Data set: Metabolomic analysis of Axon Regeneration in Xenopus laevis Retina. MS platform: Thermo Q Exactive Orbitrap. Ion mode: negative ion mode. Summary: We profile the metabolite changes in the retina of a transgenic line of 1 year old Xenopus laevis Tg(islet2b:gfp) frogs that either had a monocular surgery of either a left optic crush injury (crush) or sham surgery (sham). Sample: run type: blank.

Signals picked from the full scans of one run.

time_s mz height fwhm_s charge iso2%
727 472.038 2.1e3 23 - -
727 270.065 2.0e3 21 - -
727 142.909 1.7e3 7 - -
727 190.894 1.7e3 17 - -
727 391.189 1.4e3 13 - -
727 167.836 1.4e3 19 - -
727 300.096 1.3e3 30 - -
727 248.973 1.1e3 24 - -
727 181.986 1.1e3 35 - -
727 189.016 9.9e2 24 - -
727 87.684 9.3e2 19 - -
727 206.789 8.3e2 10 - -
727 314.112 7.6e2 27 - -
727 181.877 6.6e2 15 - -
727 165.000 4.2e2 11 - -
728 164.835 7.1e4 14 - -
728 105.018 6.7e4 10 - -
728 170.870 3.1e4 7 - -
728 218.093 2.1e4 18 1 -
728 258.046 2.0e4 29 - -
728 162.981 9.8e3 56 - -
728 189.931 9.0e3 8 - -
728 172.993 7.3e3 5 - -
728 135.970 6.9e3 17 - -
728 209.067 6.0e3 40 - -
728 228.994 5.0e3 23 - -
728 93.007 5.0e3 7 - -
728 214.134 4.8e3 27 1 -
728 236.087 4.8e3 21 - -
728 206.944 4.0e3 24 - -
728 142.896 3.8e3 32 - -
728 344.979 3.5e3 48 - -
728 171.870 2.9e3 15 - -
728 193.918 2.9e3 30 - -
728 178.815 2.7e3 16 - -
728 92.927 2.1e3 8 - -
728 188.897 1.9e3 10 - -
728 211.065 1.8e3 38 - -
728 294.982 1.8e3 31 - -
728 182.890 1.7e3 46 - -
